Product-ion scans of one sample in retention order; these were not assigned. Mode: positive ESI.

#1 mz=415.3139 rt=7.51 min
117.0909: 1000, 175.1321: 765, 115.1114: 464
233.1732: 328, 173.1531: 185, 291.2168: 109
118.0941: 88, 99.0805: 72, 176.1374: 72
115.0750: 67, 174.1573: 59, 251.1824: 52
407.2423: 51, 157.1183: 49, 116.1141: 46
234.1774: 44, 349.2550: 44, 101.0958: 43
174.1188: 38, 189.0059: 36, 309.2267: 35
135.1018: 33, 119.0944: 32, 232.1971: 32
102.0985: 31, 173.1158: 31

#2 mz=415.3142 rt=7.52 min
117.0912: 1000, 175.1333: 492, 173.1523: 265
233.1736: 264, 115.1113: 242, 176.1353: 89
118.0941: 75, 291.2176: 67, 101.0963: 55
135.1017: 49, 99.0802: 48, 349.2563: 38
234.1750: 36, 115.0756: 35

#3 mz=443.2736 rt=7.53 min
189.0006: 1000, 307.1080: 965, 191.0197: 847
441.7718: 847, 261.1299: 800, 443.2734: 765
247.0458: 729, 304.1054: 729, 115.1109: 706
173.1528: 624, 349.1290: 588, 307.0807: 518
367.1384: 447, 423.1901: 447, 188.0227: 424
195.0135: 424, 209.0325: 424, 291.0863: 424
305.1000: 412, 207.0549: 400, 347.1328: 388
251.0553: 376, 344.1362: 376, 148.9880: 365
165.0049: 353, 350.1285: 353, 362.1263: 353
366.1203: 353

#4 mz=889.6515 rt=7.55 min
829.6292: 1000, 173.1526: 811, 231.1936: 501
115.1107: 428, 830.6318: 349, 117.0902: 239
307.2484: 221, 289.2382: 200, 249.2066: 184
175.1351: 141, 291.2190: 139, 174.1556: 128
365.2824: 118, 191.1647: 107, 405.3198: 103
831.6273: 96, 423.3358: 93, 232.1987: 89
233.1728: 80, 483.3530: 70, 101.0965: 68
541.4120: 68, 116.1159: 66, 115.1444: 64
887.6744: 64, 217.1737: 62, 290.2365: 62
347.2784: 62

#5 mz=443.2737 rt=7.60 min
443.2790: 1000, 115.1115: 407, 305.0927: 300
212.0916: 287, 247.0532: 287, 115.1373: 240
423.1832: 240, 173.1170: 220, 290.1496: 220
251.0158: 213, 162.0130: 207, 191.0226: 207
139.9721: 200, 163.0042: 200, 209.0315: 193
211.0322: 193, 309.0823: 193, 246.0648: 187
265.0516: 187, 291.2158: 187, 189.0051: 180
365.1327: 180, 429.3220: 180, 441.3802: 180
197.0128: 173, 251.0663: 173, 293.0879: 173
319.1766: 173

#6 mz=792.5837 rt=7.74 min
173.1543: 1000, 117.0915: 961, 175.1330: 686
115.1123: 628, 233.1746: 432, 115.0762: 292
291.2182: 270, 231.1951: 220, 174.1574: 216
159.1380: 200, 349.2613: 188, 101.0957: 166
118.0943: 158, 407.3007: 126, 176.1385: 94
465.3483: 76, 116.1145: 74, 235.1831: 71
292.2175: 66, 189.1476: 62, 289.2384: 61
599.4421: 61, 191.1655: 58, 250.2222: 57
466.3547: 57, 231.1513: 56, 309.2291: 56
581.4231: 56

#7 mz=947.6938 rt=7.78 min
173.1540: 1000, 231.1970: 697, 887.6669: 643
115.1118: 487, 249.2064: 340, 289.2386: 270
888.6786: 270, 889.6808: 180, 174.1528: 178
117.0913: 166, 233.1758: 143, 191.1667: 131
101.0976: 102, 365.2937: 100, 159.1386: 95
307.2514: 85, 347.2817: 75, 523.4166: 75
481.3710: 73, 175.1379: 71, 291.2101: 71
597.4586: 71, 288.9312: 70, 231.2239: 68
291.2852: 66, 829.6718: 66, 249.2438: 64
232.1727: 62

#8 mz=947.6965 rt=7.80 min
173.1543: 1000, 887.6727: 767, 231.1953: 580
888.6764: 359, 115.1128: 310, 117.0917: 294
249.2088: 235, 191.1651: 196, 307.2503: 175
291.2182: 163, 347.2772: 158, 175.1342: 138
889.6785: 138, 289.2378: 137, 425.3059: 130
101.0954: 116, 250.2133: 116, 116.1176: 109
483.3592: 107, 174.1553: 95, 368.2789: 89
598.4542: 88, 349.2583: 84, 249.1686: 79
233.1707: 77, 101.0797: 74, 290.2415: 74
309.2284: 74

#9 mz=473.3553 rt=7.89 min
117.0913: 1000, 175.1326: 859, 115.1117: 549
173.1540: 374, 233.1748: 276, 118.0941: 114
291.2169: 104, 176.1358: 102, 99.0804: 78
115.0754: 65, 157.1228: 64, 349.2626: 62
101.0973: 57, 234.1777: 55, 135.1007: 53
159.1366: 52, 116.1144: 49, 174.1568: 43
231.1935: 40, 97.1013: 38, 191.1253: 31
309.2197: 30

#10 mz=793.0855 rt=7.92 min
173.1533: 1000, 117.0907: 862, 115.1115: 612
175.1325: 576, 233.1749: 417, 291.2159: 200
231.1952: 188, 115.0766: 181, 349.2585: 142
116.1149: 136, 174.1542: 111, 101.0973: 96
159.1393: 91, 99.0822: 86, 407.3017: 77
289.2375: 68, 234.1810: 61, 233.1163: 60
292.2224: 59, 389.2898: 59, 231.1611: 54
581.4337: 52, 249.1995: 49, 639.4711: 49
408.3078: 48, 425.3076: 47, 232.1960: 45
176.1349: 44

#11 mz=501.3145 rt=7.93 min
501.3176: 1000, 115.1110: 529, 247.0450: 397
173.1505: 338, 249.0615: 316, 291.1546: 309
348.1515: 302, 347.1304: 294, 99.0809: 265
174.0721: 250, 233.1223: 250, 234.1889: 243
289.1031: 243, 499.7810: 243, 117.0912: 235
118.9811: 235, 309.1103: 235, 366.2961: 235
163.9648: 228, 253.0456: 221, 465.3443: 221
116.1158: 213, 234.0537: 213, 161.0108: 206
206.0363: 206, 210.0144: 206, 231.0502: 206
305.1456: 206

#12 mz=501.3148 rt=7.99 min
501.3187: 1000, 115.1113: 559, 173.1507: 333
117.0908: 328, 191.0210: 319, 115.0753: 279
233.1747: 235, 425.1808: 225, 261.1366: 221
189.0056: 196, 247.0427: 196, 291.1511: 191
367.1454: 177, 211.0193: 167, 249.0475: 167
307.1040: 162, 175.1311: 157, 289.2411: 152
309.2314: 152, 310.1089: 152, 481.2569: 152
190.9993: 147, 209.0341: 137, 290.1495: 137
193.0137: 132, 203.0910: 132, 262.0707: 132
174.0720: 127

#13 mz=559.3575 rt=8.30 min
559.3609: 1000, 173.1536: 433, 307.1037: 363
115.1134: 350, 309.0918: 318, 163.0029: 287
264.1314: 248, 117.0907: 223, 175.1322: 223
367.1347: 198, 485.2230: 198, 174.1557: 191
233.1776: 191, 539.2610: 191, 116.1159: 178
173.9695: 172, 188.9927: 172, 219.0443: 166
249.0511: 166, 289.1529: 166, 347.1301: 166
481.2321: 159, 211.0313: 153, 423.1918: 153
191.0184: 146, 204.0257: 146, 290.1087: 146
101.0790: 140

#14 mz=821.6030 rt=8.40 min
173.1523: 1000, 117.0907: 551, 175.1320: 504
233.1761: 422, 115.1117: 328, 231.1955: 253
115.0735: 249, 101.0976: 192, 291.2146: 180
349.2576: 163, 289.2426: 156, 251.1879: 114
159.1387: 97, 176.1450: 93, 191.1608: 82
640.4728: 72, 350.2640: 70, 234.1736: 67
465.3407: 64, 581.4216: 64, 483.3544: 60
217.1746: 57, 293.2262: 57, 582.4266: 57
77.0619: 55, 118.0996: 55, 275.1942: 55
423.3348: 54

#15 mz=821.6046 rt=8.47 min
115.1113: 1000, 173.1529: 963, 117.0915: 699
231.1963: 562, 175.1322: 517, 233.1731: 390
115.0753: 309, 407.3048: 238, 291.2154: 204
523.3740: 175, 349.2601: 171, 233.2195: 167
159.1375: 164, 582.4286: 164, 116.1159: 156
99.0820: 152, 136.1022: 149, 118.0934: 145
289.2309: 145, 119.0974: 130, 174.1552: 130
117.1202: 126, 309.2222: 126, 465.3472: 115
81.0330: 112, 114.9813: 112, 233.1404: 112
172.8419: 108

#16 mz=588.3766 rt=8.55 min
588.3846: 1000, 173.1532: 845, 117.0905: 791
115.1141: 411, 175.1313: 403, 247.0478: 357
249.0454: 349, 101.0957: 310, 190.9937: 302
233.1617: 279, 307.0743: 279, 233.0797: 240
233.1927: 240, 365.1456: 240, 209.0357: 233
159.1436: 225, 207.0121: 225, 250.0921: 225
291.0967: 217, 157.1052: 209, 189.0051: 209
190.0105: 209, 233.0462: 209, 215.0163: 202
233.1856: 202, 423.1851: 202, 175.0639: 194
262.1996: 194

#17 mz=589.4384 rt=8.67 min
117.0909: 1000, 175.1325: 729, 173.1524: 567
115.1118: 537, 233.1740: 277, 291.2146: 143
115.0754: 123, 101.0965: 92, 176.1368: 83
231.1970: 81, 349.2553: 79, 234.1777: 74
116.1155: 71, 118.0940: 60, 174.1564: 58
173.1174: 56, 99.0802: 49, 159.1377: 43
292.2185: 42, 135.1037: 40, 309.2241: 39
231.1596: 38, 289.2387: 37, 407.3007: 35
157.1219: 32, 251.1844: 31

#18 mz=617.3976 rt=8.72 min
617.3983: 1000, 173.1520: 518, 164.0574: 373
427.1913: 327, 174.1543: 309, 118.0943: 300
365.1520: 300, 192.0273: 291, 193.0165: 291
231.0465: 291, 347.2862: 291, 115.1566: 282
231.2137: 273, 249.0406: 273, 307.1052: 273
209.0300: 264, 289.1074: 264, 135.0981: 255
248.0462: 255, 161.0158: 245, 101.0591: 236
190.9938: 236, 614.6059: 236, 197.1470: 227
349.2522: 227, 101.0971: 218, 233.1725: 218
405.2736: 218

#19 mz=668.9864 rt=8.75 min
157.1220: 1000, 233.1763: 926, 175.1323: 579
117.0902: 512, 158.1241: 413, 291.2181: 364
115.0740: 322, 136.0930: 322, 282.6945: 306
115.1160: 298, 658.4828: 281, 581.3337: 264
249.0571: 248, 215.1799: 240, 174.1206: 231
309.2258: 231, 407.3080: 231, 117.0707: 223
157.0953: 223, 99.0801: 215, 157.1952: 215
552.2817: 215, 581.4367: 215, 135.0843: 207
465.3485: 207, 541.4263: 207, 231.1592: 198
331.2430: 198

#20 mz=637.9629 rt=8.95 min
231.1921: 1000, 173.1543: 984, 233.1728: 793
484.3553: 714, 314.2081: 651, 116.1138: 571
626.9810: 571, 627.4847: 571, 115.1143: 540
370.2708: 524, 629.9415: 476, 185.2173: 460
249.1955: 460, 117.0944: 444, 369.2636: 444
505.3393: 444, 629.4317: 444, 101.0892: 428
428.2994: 428, 175.1373: 413, 313.1958: 413
637.9591: 381, 359.2562: 365, 427.2921: 365
487.3183: 365, 429.2892: 333, 289.2312: 317

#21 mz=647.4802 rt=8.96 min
117.0914: 1000, 115.1120: 829, 173.1536: 712
175.1326: 698, 233.1747: 438, 101.0962: 229
291.2162: 191, 174.1586: 125, 231.1918: 116
115.0756: 115, 118.0933: 98, 159.1386: 84
99.0811: 80, 251.1848: 79, 407.2983: 73
465.3450: 72, 173.1208: 56, 234.1786: 53
349.2598: 53, 135.0993: 43, 599.4395: 43
176.1364: 40, 231.1678: 37, 309.2282: 37
249.2060: 34, 523.3794: 33, 157.1210: 31
292.1872: 30

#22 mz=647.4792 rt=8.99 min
117.0909: 1000, 115.1122: 596, 173.1531: 497
175.1318: 482, 233.1741: 384, 291.2151: 202
174.1572: 141, 115.0756: 118, 101.0980: 108
231.1966: 92, 99.0819: 89, 176.1350: 87
349.2560: 86, 159.1382: 71, 116.1144: 61
118.0938: 60, 292.2204: 59, 232.1894: 57
173.1150: 55, 307.2505: 55, 408.2992: 47
135.1009: 46, 231.1649: 42, 465.3391: 42
289.2355: 38, 309.2296: 36, 407.2932: 36
232.1581: 34

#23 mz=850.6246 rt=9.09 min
173.1533: 1000, 117.0914: 647, 175.1326: 584
115.1124: 513, 233.1745: 375, 231.1943: 307
291.2173: 295, 115.0761: 158, 174.1566: 154
176.1341: 89, 234.1793: 89, 465.3455: 89
101.0968: 87, 349.2596: 77, 116.1127: 73
159.1361: 68, 407.3008: 67, 118.0948: 57
189.1514: 53, 99.0801: 49, 173.1180: 49
292.2213: 47, 251.1806: 46, 581.4246: 44
523.4827: 41, 247.1908: 39, 191.1646: 38
309.2278: 36

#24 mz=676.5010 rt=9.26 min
173.1539: 1000, 117.0913: 874, 175.1327: 674
115.1120: 613, 233.1732: 409, 291.2147: 236
115.0750: 207, 231.1969: 191, 101.0968: 165
349.2571: 111, 118.0936: 107, 174.1557: 89
99.0809: 68, 176.1357: 66, 159.1391: 61
235.1826: 61, 367.2725: 61, 407.3052: 61
234.1806: 61, 116.1142: 53, 425.3121: 50
232.1976: 48, 191.1654: 45, 465.3450: 43
523.3773: 43, 292.2234: 37, 135.1004: 35
173.1185: 33

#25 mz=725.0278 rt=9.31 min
173.1540: 1000, 725.0192: 898, 117.0912: 561
115.1109: 521, 231.1928: 419, 233.1755: 311
307.2484: 263, 243.1741: 250, 328.2672: 250
214.1502: 243, 601.4356: 243, 234.1789: 236
99.0811: 230, 249.2083: 230, 255.1632: 230
270.2223: 230, 603.4212: 223, 175.1296: 216
230.1462: 216, 289.2314: 216, 716.5414: 203
101.0976: 196, 289.2009: 196, 370.2749: 196
722.5546: 189, 174.1579: 182, 269.7216: 182

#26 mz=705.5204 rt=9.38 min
117.0910: 1000, 173.1537: 913, 115.1116: 835
233.1752: 680, 175.1326: 590, 291.2169: 209
101.0969: 169, 176.1360: 166, 231.1937: 165
234.1780: 154, 116.1143: 145, 407.2991: 142
174.1595: 139, 349.2564: 139, 115.0760: 130
118.0941: 117, 465.3400: 117, 367.2653: 94
157.1216: 86, 215.1606: 76, 99.0779: 75
177.1399: 75, 173.1809: 67, 408.2997: 60
117.1204: 59, 409.3036: 55, 340.2565: 54
524.3858: 52

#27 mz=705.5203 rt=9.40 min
173.1542: 1000, 117.0917: 919, 175.1327: 532
115.1116: 518, 233.1751: 407, 115.0751: 380
174.1566: 130, 291.2181: 130, 234.1742: 129
349.2609: 120, 118.0943: 102, 99.0824: 98
231.1936: 95, 159.1383: 93, 367.2691: 91
465.3374: 84, 176.1368: 80, 408.3028: 73
156.1385: 71, 523.3858: 68, 541.3928: 68
639.4561: 68, 115.1396: 66, 83.0879: 62
309.2235: 62, 135.1030: 61, 101.0956: 57
151.8755: 57

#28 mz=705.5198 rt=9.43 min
173.1528: 1000, 115.1109: 780, 117.0911: 708
233.1760: 496, 175.1330: 485, 291.2189: 342
231.1946: 272, 115.0742: 226, 407.3023: 129
174.1573: 120, 101.0960: 111, 292.2220: 95
349.2594: 94, 191.1639: 79, 176.1351: 75
467.3534: 74, 118.0951: 72, 234.1779: 70
523.3823: 70, 116.1153: 69, 97.1029: 68
177.1494: 68, 465.3427: 67, 175.1611: 63
309.2312: 61, 466.3578: 56, 99.0793: 53
98.0688: 48

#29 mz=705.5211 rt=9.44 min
117.0908: 1000, 173.1532: 797, 175.1330: 685
115.1114: 572, 233.1759: 506, 291.2171: 292
231.1964: 246, 174.1563: 218, 115.0759: 177
101.0959: 174, 349.2583: 144, 118.0934: 135
407.3004: 122, 116.1177: 115, 99.0805: 110
176.1359: 101, 173.1170: 92, 135.1030: 83
234.1769: 77, 292.2141: 77, 289.2374: 71
191.1630: 64, 231.1567: 61, 697.5162: 59
177.1455: 58, 483.3547: 58, 484.3485: 58
159.1381: 57

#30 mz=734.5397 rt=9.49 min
117.0911: 1000, 175.1331: 807, 173.1528: 801
115.1117: 781, 233.1754: 450, 231.1975: 337
115.0732: 243, 349.2520: 207, 291.2164: 201
407.3008: 193, 203.1658: 163, 292.2176: 147
99.0825: 127, 117.1176: 104, 157.1223: 104
174.1519: 94, 523.3763: 94, 159.1361: 90
173.2142: 88, 289.2420: 88, 176.1361: 86
465.3496: 86, 101.1194: 82, 195.1392: 78
136.1048: 74, 101.0973: 72, 118.0931: 72
426.3158: 72

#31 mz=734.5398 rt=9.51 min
173.1528: 1000, 117.0917: 827, 175.1326: 733
233.1762: 689, 291.2184: 609, 349.2553: 498
115.0745: 400, 115.1109: 369, 174.1562: 355
234.1761: 307, 581.4260: 289, 231.1594: 253
159.1375: 200, 137.1080: 182, 99.0811: 160
176.1338: 160, 293.2198: 160, 407.3072: 160
564.4139: 160, 79.0361: 156, 466.3466: 156
524.4041: 156, 116.0797: 151, 175.0943: 147
177.0885: 147, 231.1943: 147, 292.2254: 147
175.2172: 142

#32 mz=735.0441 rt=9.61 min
173.1542: 1000, 117.0922: 938, 175.1328: 885
115.1119: 508, 101.0979: 431, 231.1982: 350
291.2208: 296, 349.2650: 246, 115.0775: 238
177.1469: 238, 233.1729: 223, 118.0936: 215
174.1592: 185, 249.2023: 181, 465.3432: 173
191.1622: 161, 100.0877: 154, 235.1767: 150
259.2196: 142, 189.1438: 131, 309.2269: 131
331.2365: 127, 173.1095: 119, 116.0788: 115
159.1341: 115, 251.1860: 115, 289.2412: 115
367.2704: 115

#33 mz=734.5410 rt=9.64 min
173.1546: 1000, 117.0910: 878, 175.1332: 738
115.1123: 492, 233.1736: 398, 291.2165: 263
234.1769: 208, 407.2918: 197, 231.1956: 165
101.0966: 118, 174.1583: 118, 159.1380: 112
173.1184: 102, 115.0774: 100, 203.1639: 98
350.2658: 97, 99.0824: 95, 118.0941: 92
157.1231: 91, 425.3105: 89, 305.2472: 78
189.1473: 66, 349.2605: 66, 78.0654: 65
199.1687: 65, 465.3440: 65, 249.2086: 63
116.1130: 60

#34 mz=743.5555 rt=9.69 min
173.1535: 1000, 115.1114: 536, 117.0910: 459
233.1745: 295, 291.2161: 226, 231.1943: 203
159.1366: 165, 272.1904: 159, 175.1326: 150
174.1578: 130, 309.2266: 130, 81.0314: 128
307.2460: 128, 101.0954: 102, 289.2307: 96
232.2040: 94, 292.2127: 93, 429.2733: 93
365.2647: 85, 387.2685: 85, 675.4601: 85
347.2710: 79, 349.2651: 79, 371.2345: 79
160.1481: 75, 523.3816: 75, 661.6874: 73
192.1575: 71

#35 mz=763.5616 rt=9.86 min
117.0915: 1000, 173.1532: 942, 115.1116: 723
175.1330: 514, 233.1748: 484, 231.1965: 299
291.2159: 289, 115.0757: 182, 118.0946: 180
523.3828: 160, 101.0969: 158, 407.3009: 148
408.3052: 143, 349.2558: 137, 159.1375: 127
191.1669: 123, 249.1868: 113, 235.1800: 109
133.1130: 102, 174.1565: 102, 231.1598: 96
173.1191: 92, 367.2760: 90, 329.2319: 88
135.1048: 86, 189.1467: 86, 191.1320: 80
157.1266: 78

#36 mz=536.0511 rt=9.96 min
175.1329: 1000, 117.0918: 906, 81.0329: 533
101.0941: 517, 115.0757: 444, 233.1762: 367
115.1145: 339, 173.1516: 283, 289.2398: 278
262.2006: 222, 349.2546: 200, 99.0595: 194
371.1844: 194, 430.9037: 194, 81.0154: 189
99.0793: 189, 173.1181: 183, 117.0344: 178
135.1055: 167, 137.1012: 167, 362.9238: 167
429.2892: 167, 447.3048: 167, 487.3175: 161
118.0842: 156, 189.1522: 156, 381.2971: 156
116.1158: 150

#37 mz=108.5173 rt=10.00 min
100.0137: 1000, 90.9456: 931, 98.0087: 724
89.0039: 707, 106.0154: 689, 88.0071: 655
88.0259: 655, 79.0183: 604, 87.0024: 535
97.0078: 535, 77.9985: 517, 98.9622: 483
91.9893: 448

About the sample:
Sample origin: Homo sapiens
Acquired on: maXis
Run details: time: Week 3; clinical group: healthy; method: reverse phase C18, positive ESI, Maxis Impact II; material: skin swab, armpit
Study: Lululemon clothes study
MassIVE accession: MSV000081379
